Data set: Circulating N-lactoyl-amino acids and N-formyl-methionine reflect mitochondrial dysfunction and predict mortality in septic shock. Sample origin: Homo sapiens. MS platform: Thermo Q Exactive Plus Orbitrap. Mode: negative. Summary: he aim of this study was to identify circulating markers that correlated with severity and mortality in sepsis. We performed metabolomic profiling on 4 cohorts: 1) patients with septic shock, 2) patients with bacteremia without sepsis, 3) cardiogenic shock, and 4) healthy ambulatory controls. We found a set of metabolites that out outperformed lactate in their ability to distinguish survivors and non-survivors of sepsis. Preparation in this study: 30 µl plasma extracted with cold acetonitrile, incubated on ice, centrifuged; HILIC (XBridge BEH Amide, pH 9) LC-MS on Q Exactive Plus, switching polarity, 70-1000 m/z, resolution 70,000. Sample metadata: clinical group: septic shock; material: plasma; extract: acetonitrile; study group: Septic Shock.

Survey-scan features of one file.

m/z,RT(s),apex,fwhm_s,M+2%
252.065,265,2.1e5,6,-
225.113,265,1.7e5,8,-
176.994,265,1.3e5,8,-
303.073,265,1.2e5,5,-
289.070,265,9.9e4,7,-
254.062,265,7.7e4,6,-
246.067,265,6.6e4,8,-
158.939,265,6.0e4,20,-
142.051,266,9.8e5,7,-
495.224,266,3.3e5,7,-
195.064,266,1.3e5,5,-
156.067,266,8.5e4,7,-
197.049,266,8.1e4,6,-
102.038,266,5.2e4,48,-
201.027,266,5.1e4,24,-
233.026,267,4.6e5,6,-
309.086,267,2.9e5,6,-
128.072,267,2.7e5,11,-
172.062,267,2.5e5,6,-
267.124,267,2.2e5,6,-
357.083,267,2.1e5,6,-
194.906,267,1.9e5,11,-
174.077,267,1.9e5,13,-
235.023,267,1.8e5,5,-
259.130,267,1.7e5,5,-
412.111,267,1.5e5,7,-
208.935,267,1.3e5,6,-
311.083,267,9.5e4,5,-
74.962,267,7.9e4,13,-
223.098,267,7.4e4,5,-
223.020,267,7.2e4,16,-
243.018,267,6.8e4,6,-
219.078,268,2.1e5,7,-
124.002,268,2.0e5,42,-
336.061,268,1.4e5,6,-
212.024,268,1.4e5,5,-
257.140,268,1.3e5,10,-
277.083,268,1.3e5,11,-
300.084,268,1.0e5,6,-
181.010,268,9.8e4,12,-
